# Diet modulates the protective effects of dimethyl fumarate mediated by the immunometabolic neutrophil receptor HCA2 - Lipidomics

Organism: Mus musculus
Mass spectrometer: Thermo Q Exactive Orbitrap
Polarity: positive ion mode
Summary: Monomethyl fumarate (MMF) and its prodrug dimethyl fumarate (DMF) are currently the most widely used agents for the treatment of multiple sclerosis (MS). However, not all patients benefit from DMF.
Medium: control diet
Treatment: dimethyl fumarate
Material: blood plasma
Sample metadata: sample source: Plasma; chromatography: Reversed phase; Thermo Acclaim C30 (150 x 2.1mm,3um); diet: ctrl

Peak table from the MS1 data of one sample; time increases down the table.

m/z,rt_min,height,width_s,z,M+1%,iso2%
1180.594,16.01,1.9e5,16,-,-,-
891.654,16.07,6.4e6,14,1,53,13
959.642,16.07,2.3e6,14,1,53,16
1624.344,16.07,9.9e5,10,1,116,52
905.670,16.07,6.7e5,16,1,43,-
881.625,16.07,6.1e5,16,1,54,45
839.639,16.07,5.7e5,14,1,52,18
948.743,16.07,4.7e5,12,1,63,-
824.168,16.07,4.5e5,10,-,-,-
973.657,16.07,4.2e5,19,1,57,-
1109.633,16.07,3.9e5,18,1,59,-
949.612,16.07,3.7e5,16,1,64,44
764.592,16.07,3.6e5,12,1,52,-
797.628,16.07,3.5e5,18,-,-,-
846.677,16.07,3.5e5,10,-,-,-
1085.587,16.07,3.0e5,14,1,51,-
1017.599,16.07,2.8e5,18,1,61,46
1224.004,16.07,2.7e5,8,2,132,-
1602.359,16.07,2.3e5,10,1,126,86
832.621,16.10,1.2e6,15,1,54,-
904.714,16.10,5.2e5,23,-,-,-
801.748,16.10,4.5e5,12,1,50,-
830.663,16.10,3.9e5,27,1,61,-
517.461,16.10,3.6e5,10,-,-,-
964.738,16.10,3.5e5,10,-,-,-
783.674,16.10,2.3e5,16,1,43,-
671.523,16.10,2.2e5,7,-,-,-
1112.606,16.10,2.1e5,19,1,56,-
860.652,16.13,3.9e5,15,1,62,-
829.267,16.15,5.6e5,8,-,-,-
830.267,16.15,4.9e5,8,-,-,-
831.266,16.15,4.7e5,8,1,45,23
898.667,16.18,3.6e5,21,1,57,-
831.699,16.21,2.3e5,8,1,57,-
915.706,16.23,2.5e6,29,1,61,-
810.638,16.23,2.3e6,11,1,48,12
876.684,16.23,2.1e6,23,1,60,-
875.713,16.23,8.0e5,29,-,-,-
889.691,16.23,8.0e5,13,1,64,-
910.754,16.23,4.9e5,29,1,73,-
669.619,16.23,4.8e5,11,1,44,-
854.602,16.23,4.2e5,16,1,49,-
952.775,16.23,2.5e5,14,1,63,-
931.679,16.23,2.5e5,14,1,59,-
772.620,16.23,2.4e5,29,1,58,-
896.640,16.23,1.9e5,12,1,66,-
780.673,16.26,3.8e6,9,1,52,15
798.684,16.26,3.1e6,9,1,55,14
618.619,16.26,1.7e6,9,1,43,11
834.639,16.26,1.3e6,16,1,45,31
600.609,16.26,2.6e5,9,1,48,-
884.738,16.26,2.1e5,13,-,-,-
888.648,16.26,2.0e5,11,1,41,22
909.716,16.31,5.8e5,11,1,42,-
830.708,16.31,5.4e5,8,-,-,-
666.605,16.31,5.3e5,11,1,40,12
668.657,16.31,5.3e5,11,1,44,-
656.597,16.31,5.2e5,8,1,45,17
599.503,16.31,3.8e5,13,1,37,-
625.518,16.31,2.9e5,10,1,41,-
834.680,16.31,2.4e5,11,-,-,-
616.604,16.31,2.3e5,8,1,25,-
878.604,16.31,2.2e5,16,1,45,-
671.560,16.34,2.0e6,11,1,46,13
619.529,16.34,1.8e6,11,1,42,8
850.667,16.34,1.2e6,50,1,54,-
758.608,16.34,7.7e5,13,1,49,-
631.567,16.34,5.5e5,11,1,48,-
579.536,16.34,3.4e5,8,1,36,-
856.620,16.34,2.9e5,16,1,63,-
780.591,16.34,2.1e5,14,1,49,-
645.544,16.36,4.0e6,13,1,45,11
605.552,16.36,9.4e5,11,1,48,-
880.679,16.36,7.8e5,14,1,61,-
640.589,16.36,6.1e5,11,1,43,11
661.540,16.36,3.5e5,12,1,47,-
878.701,16.42,3.4e6,22,1,57,-
900.683,16.42,4.0e5,22,1,58,-
798.637,16.42,2.4e5,24,1,54,-
776.654,16.44,1.9e6,24,1,50,14
603.534,16.44,6.9e5,11,1,40,-
577.518,16.44,5.4e5,11,1,42,-
998.760,16.44,3.2e5,14,1,66,-
941.722,16.44,2.8e5,18,-,-,-
786.639,16.44,2.8e5,12,-,-,-
808.622,16.48,1.8e6,12,1,52,-
913.691,16.48,1.1e6,14,1,67,-
576.536,16.48,1.1e6,12,1,38,8
908.736,16.48,6.3e5,14,1,60,-
581.491,16.48,5.2e5,9,1,42,-
830.604,16.48,4.7e5,12,1,57,-
980.280,16.48,3.9e5,10,1,86,82
852.588,16.48,3.1e5,12,1,53,-
734.607,16.48,3.1e5,12,1,47,-
597.465,16.48,2.5e5,9,1,43,-
944.712,16.48,2.0e5,16,1,58,-
580.603,16.48,2.0e5,10,1,39,-
824.649,16.51,6.6e5,27,1,55,-
880.711,16.51,3.9e5,19,-,-,-
996.734,16.51,2.2e5,10,1,61,-
974.752,16.51,2.2e5,12,1,59,-
648.629,16.54,8.5e6,11,1,47,12
802.668,16.54,5.9e6,20,1,51,13
1318.233,16.54,4.4e6,11,1,94,45
612.608,16.54,1.7e6,11,1,51,10
836.651,16.54,1.2e6,13,-,-,-
686.585,16.54,9.1e5,11,1,47,15
1022.758,16.54,7.8e5,11,1,61,-
707.679,16.54,5.2e5,11,1,46,-
706.682,16.54,4.7e5,11,-,-,-
863.701,16.54,3.8e5,21,1,59,-
1229.113,16.54,3.1e5,9,-,-,-
1197.847,16.54,2.7e5,7,1,78,-
858.635,16.54,2.5e5,13,1,59,-
738.599,16.54,2.1e5,9,1,41,-
264.268,16.54,2.1e5,9,-,-,-
760.621,16.59,3.0e6,11,1,48,11
841.716,16.59,2.4e6,13,1,54,15
856.675,16.59,1.5e6,20,1,50,-
619.603,16.59,9.1e5,11,1,44,-
782.604,16.59,7.5e5,11,1,54,-
804.586,16.59,4.8e5,11,1,50,-
810.682,16.59,4.2e5,9,-,-,-
697.574,16.59,3.1e5,11,-,-,-
600.608,16.59,2.5e5,11,1,44,-
872.573,16.59,2.1e5,11,-,-,-
940.561,16.59,2.1e5,9,-,-,-
670.551,16.59,2.0e5,9,-,-,-
749.548,16.63,3.8e6,9,1,53,15
744.593,16.63,1.8e6,9,1,54,17
727.566,16.63,1.6e6,9,1,62,18
803.700,16.63,1.3e6,16,1,58,17
765.522,16.63,2.9e5,9,-,-,-
772.623,16.63,2.4e5,11,1,69,-
905.718,16.63,2.3e5,15,-,-,-
825.684,16.66,3.1e5,9,-,-,-
852.683,16.70,6.3e6,19,1,52,-
854.697,16.70,3.9e6,20,1,47,6
937.745,16.70,2.2e6,20,1,61,19
654.639,16.70,1.6e6,12,1,42,-
911.727,16.70,1.6e6,20,-,-,-
676.621,16.70,1.5e6,11,1,41,-
918.692,16.70,1.4e6,10,-,-,-
784.620,16.70,5.8e5,12,1,48,-
644.594,16.75,9.8e6,10,1,46,11
604.602,16.75,7.2e6,10,1,43,10
1459.285,16.75,3.9e6,8,1,88,46
622.612,16.75,3.3e6,10,1,43,-
810.637,16.75,2.5e6,13,1,46,-
870.693,16.75,2.2e6,18,1,49,12
919.690,16.75,1.6e6,18,-,-,-
874.666,16.75,1.3e6,18,1,56,-
586.590,16.75,7.2e5,13,-,-,-
832.617,16.75,5.6e5,10,-,-,-
906.170,16.75,5.6e5,11,-,-,-
1540.329,16.75,5.4e5,13,-,-,-
669.617,16.75,5.3e5,10,-,-,-
932.790,16.75,4.4e5,25,1,64,33
1058.630,16.75,4.3e5,17,1,60,-
671.558,16.75,4.1e5,18,1,48,-
840.643,16.75,4.0e5,18,1,55,-
884.732,16.75,3.9e5,20,-,-,-
1485.304,16.75,3.8e5,15,-,-,-
906.768,16.75,3.6e5,18,1,51,-
892.670,16.75,2.9e5,10,1,53,-
858.684,16.75,2.6e5,19,-,-,-
899.651,16.75,2.3e5,17,-,-,-
834.632,16.75,2.3e5,13,-,-,-
1118.814,16.75,2.0e5,18,-,-,-
941.677,16.75,2.0e5,12,-,-,-
1652.371,16.80,7.5e6,11,1,115,60
877.726,16.80,4.7e6,17,1,62,20
973.656,16.80,3.7e6,18,1,58,14
912.766,16.80,2.7e6,17,1,63,-
818.662,16.80,2.7e6,16,1,51,15
1630.389,16.80,2.5e6,11,1,100,61
1041.643,16.80,2.3e6,20,1,60,22
1732.410,16.80,2.1e6,14,1,134,-
920.707,16.80,1.8e6,16,1,61,20
838.182,16.80,1.6e6,11,-,-,-
1109.631,16.80,1.6e6,20,1,54,24
853.652,16.80,1.5e6,10,1,62,23
1279.521,16.80,1.3e6,11,-,-,-
1245.026,16.80,1.2e6,11,2,175,-
778.606,16.80,1.1e6,14,1,43,-
1720.357,16.80,1.1e6,11,-,-,-
1024.770,16.80,9.4e5,14,1,74,27
1313.516,16.80,8.9e5,11,-,-,-
1347.506,16.80,8.4e5,8,-,-,-
866.658,16.80,8.1e5,18,1,47,-
1177.618,16.80,7.8e5,21,1,64,26
987.673,16.80,6.9e5,18,1,53,18
1055.659,16.80,6.8e5,14,1,55,-
1348.009,16.80,6.4e5,11,-,-,-
1735.420,16.80,6.0e5,14,1,55,-
1123.647,16.80,5.8e5,18,1,54,-
872.175,16.80,5.7e5,14,-,-,-
963.627,16.80,5.1e5,18,1,59,-
874.747,16.80,5.1e5,14,-,-,-
797.690,16.80,4.5e5,19,1,57,-
1031.612,16.80,4.2e5,21,1,55,40
597.487,16.80,3.4e5,20,1,60,-
939.659,16.80,3.4e5,16,2,159,-
1245.604,16.80,3.3e5,23,1,86,-
1191.633,16.80,3.3e5,24,1,79,-
1126.621,16.80,3.0e5,16,1,67,-
942.690,16.80,2.9e5,14,-,-,-
934.647,16.80,2.9e5,16,1,56,-
772.658,16.80,2.9e5,29,-,-,-
1099.602,16.80,2.6e5,20,1,61,54
696.629,16.80,2.4e5,13,-,-,-
1710.425,16.80,2.3e5,10,-,-,-
1167.590,16.80,2.2e5,23,1,55,-
1259.620,16.80,2.0e5,16,1,97,-
1007.645,16.80,1.9e5,14,2,188,-
828.682,16.83,4.5e6,21,1,53,16
844.678,16.83,3.1e6,30,1,51,15
629.547,16.83,2.7e6,10,1,37,-
922.658,16.83,1.5e6,16,1,57,16
815.764,16.83,1.3e6,14,-,-,-
895.638,16.83,9.5e5,18,1,62,39
990.647,16.83,4.9e5,20,1,56,-
589.554,16.83,4.8e5,16,-,-,-
940.797,16.83,3.8e5,19,1,63,-
974.156,16.83,3.6e5,14,-,-,-
815.825,16.83,3.5e5,17,-,-,-
607.565,16.83,2.4e5,16,-,-,-
967.637,16.83,2.3e5,14,-,-,-
968.642,16.83,2.3e5,14,-,-,-
1707.392,16.83,2.2e5,10,-,-,-
917.719,16.88,9.3e6,19,1,60,-
998.756,16.88,1.3e6,9,1,71,-
773.656,16.88,3.3e5,17,-,-,-
1313.593,16.88,2.3e5,21,1,61,-
1813.446,16.88,1.9e5,9,-,-,-
1649.373,16.93,1.4e6,6,1,86,50
933.693,16.93,7.9e5,21,1,74,21
954.786,16.93,7.3e5,21,1,62,-
953.792,16.93,5.1e5,11,-,-,-
1729.407,16.93,2.8e5,16,1,138,-
794.687,16.96,7.6e6,10,1,54,14
812.698,16.96,5.9e6,10,-,-,-
632.634,16.96,3.5e6,12,1,46,10
786.637,16.96,1.1e6,12,1,46,10
614.623,16.96,5.0e5,12,-,-,-
902.664,16.96,4.2e5,12,1,66,-
753.579,16.96,3.8e5,9,-,-,-
939.704,16.96,2.4e5,10,1,61,-
1646.369,16.96,2.2e5,5,-,-,-
830.601,16.96,2.2e5,9,-,-,-
865.689,16.99,9.4e5,12,1,47,-
808.620,16.99,3.2e5,9,1,36,-
1038.643,16.99,2.6e5,9,1,60,-
825.695,16.99,2.4e5,9,-,-,-
881.716,16.99,2.2e5,29,-,-,-
645.620,16.99,2.1e5,9,1,46,-
920.311,17.02,5.9e6,11,1,89,79
670.611,17.02,1.6e6,11,1,47,-
630.619,17.02,7.6e5,11,1,49,-
860.733,17.02,2.7e5,12,-,-,-
1322.264,17.02,2.3e5,7,-,-,-
672.627,17.04,5.8e6,11,1,47,11
650.645,17.04,4.5e6,11,1,48,11
916.676,17.04,7.1e5,14,1,58,-
661.539,17.04,2.1e5,9,1,40,-
894.695,17.07,7.7e6,15,1,54,25
984.666,17.07,3.2e5,15,1,55,-
1000.775,17.10,1.1e6,10,1,64,24
841.718,17.10,7.0e5,17,-,-,-
974.759,17.10,2.1e5,10,-,-,-
852.648,17.14,2.0e5,8,-,-,-
941.721,17.16,2.0e5,33,1,69,-
646.612,17.19,3.8e6,8,1,41,10
624.630,17.19,2.6e6,8,1,44,9
891.705,17.19,2.0e6,29,1,57,-
606.619,17.19,6.8e5,11,1,46,-
886.751,17.19,5.1e5,37,1,65,-
812.655,17.19,2.1e5,11,-,-,-
684.628,17.21,7.9e5,11,1,43,10
1054.299,17.21,3.8e5,11,1,96,89
852.716,17.21,3.7e5,11,-,-,-
644.635,17.21,3.1e5,11,1,47,-
1013.807,17.21,2.4e5,13,1,61,23
860.696,17.21,2.0e5,12,1,59,-
915.706,17.28,5.0e6,14,1,61,-
931.680,17.28,5.7e5,14,1,67,-
613.483,17.28,3.1e5,11,1,39,-
910.751,17.32,3.2e6,13,1,61,-
747.630,17.32,1.6e6,11,1,56,16
769.612,17.32,1.5e6,11,1,54,16
840.703,17.32,5.1e5,14,-,-,-
952.774,17.32,4.9e5,14,1,62,-
785.586,17.32,3.9e5,13,-,-,-
477.337,17.32,3.2e5,11,1,40,-
485.399,17.32,2.9e5,11,-,-,-
960.666,17.32,2.7e5,18,1,47,-
951.778,17.32,2.6e5,14,-,-,-
938.786,17.32,2.4e5,16,1,51,-
792.688,17.32,2.1e5,11,1,56,-
870.696,17.35,6.6e6,18,1,55,16
818.720,17.35,2.7e6,14,1,27,5
892.677,17.35,6.1e5,16,1,54,-
836.697,17.35,5.9e5,8,-,-,-
986.758,17.35,4.9e5,10,1,71,24
733.614,17.35,4.5e5,9,1,54,-
976.774,17.35,3.8e5,10,1,69,-
1008.740,17.35,2.8e5,10,1,75,20
751.624,17.35,2.6e5,9,1,58,-
773.602,17.35,2.4e5,9,-,-,-
1030.722,17.35,2.1e5,10,1,70,26
690.638,17.38,2.4e6,12,1,49,12
668.656,17.38,2.2e6,12,1,48,11
930.721,17.38,3.6e5,11,1,60,-
935.672,17.38,2.7e5,9,1,79,24
1326.261,17.38,2.3e5,8,1,69,39
1012.774,17.38,2.2e5,14,1,59,-
618.619,17.43,5.3e6,11,1,47,10
636.630,17.43,2.5e6,11,1,45,10
600.608,17.43,6.1e5,11,1,44,-
1294.234,17.43,5.5e5,8,1,103,49
889.691,17.43,5.0e5,14,1,63,-
939.762,17.43,4.2e5,9,1,62,-
674.585,17.43,3.0e5,11,1,48,-
884.738,17.43,2.5e5,14,1,58,-
705.580,17.45,4.5e5,10,1,54,-
716.654,17.45,2.6e5,12,1,43,-
599.504,17.48,4.0e5,42,-,-,-
829.717,17.51,6.2e6,18,1,52,14
917.722,17.51,3.1e6,11,1,60,-
912.767,17.51,2.5e6,11,1,54,-
954.790,17.51,3.5e5,11,-,-,-
933.695,17.51,2.9e5,11,-,-,-
851.699,17.53,1.2e6,18,1,50,-
919.689,17.53,3.5e5,20,1,41,-
791.617,17.53,3.3e5,11,1,57,19
786.665,17.53,2.8e5,10,-,-,-
832.679,17.53,2.7e5,18,1,54,-
848.696,17.56,8.2e5,12,1,52,18
808.704,17.56,2.2e5,12,1,55,-
826.714,17.56,2.0e5,12,-,-,-
1176.859,17.61,5.9e5,14,1,80,33
865.689,17.61,3.7e5,12,-,-,-
858.691,17.61,3.3e5,21,1,55,-
860.736,17.61,2.3e5,14,1,62,-
867.649,17.61,2.0e5,16,1,58,-
647.559,17.64,6.7e5,9,1,38,9
909.694,17.64,5.5e5,17,1,68,-
689.570,17.64,4.4e5,11,1,46,14
962.758,17.64,4.3e5,11,1,64,25
930.789,17.64,3.2e5,17,1,54,-
993.696,17.64,2.9e5,11,1,76,30
984.740,17.64,2.9e5,13,1,67,-
684.613,17.64,2.8e5,11,1,50,-
1006.721,17.64,2.4e5,9,1,53,-
988.734,17.64,2.1e5,8,1,78,23
634.650,17.68,7.7e5,11,1,46,10
656.632,17.68,3.8e5,11,1,43,-
994.332,17.71,2.0e6,11,1,95,91
904.717,17.71,4.2e5,20,1,70,-
937.687,17.71,3.2e5,13,-,-,-
932.735,17.71,3.1e5,13,1,62,28
673.575,17.71,2.6e5,16,-,-,-
919.736,17.74,7.6e6,17,1,61,-
893.721,17.74,7.2e6,17,1,59,-
879.745,17.74,3.2e6,15,1,61,19
853.729,17.74,3.0e6,15,1,64,19
914.783,17.74,2.3e6,15,1,59,-
888.767,17.74,1.9e6,17,1,63,-
628.375,17.74,1.1e6,9,1,45,10
856.715,17.74,8.8e5,27,-,-,-
906.721,17.74,6.5e5,12,1,53,65
935.710,17.74,6.2e5,17,1,66,-
911.672,17.74,5.2e5,9,1,64,-
922.749,17.74,4.3e5,15,-,-,-
597.488,17.74,4.0e5,15,1,43,-
965.809,17.74,3.9e5,14,1,70,21
956.805,17.74,3.6e5,17,1,55,-
836.650,17.74,3.6e5,12,-,-,-
627.535,17.74,3.0e5,25,1,40,11
988.778,17.74,3.0e5,15,1,61,-
896.733,17.74,2.7e5,10,-,-,-
955.802,17.74,2.1e5,21,-,-,-
942.812,17.74,2.0e5,17,-,-,-
960.785,17.77,3.5e5,8,1,61,-
823.641,17.77,3.4e5,10,1,59,-
660.627,17.80,2.4e6,9,1,44,10
605.548,17.80,1.8e6,11,1,40,9
631.564,17.80,1.7e6,11,1,43,9
638.645,17.80,1.7e6,9,1,46,9
608.634,17.80,7.2e5,9,1,41,-
698.643,17.80,5.5e5,11,1,45,-
788.654,17.80,4.1e5,14,1,53,15
1128.318,17.80,4.1e5,9,1,105,99
620.635,17.80,3.7e5,11,1,46,-
630.617,17.80,3.6e5,9,1,52,-
658.651,17.80,2.3e5,9,1,47,-
591.571,17.80,2.3e5,9,1,46,-
626.609,17.80,2.1e5,11,1,39,-
681.580,17.84,2.2e5,11,1,47,-
804.684,17.89,4.7e5,22,-,-,-
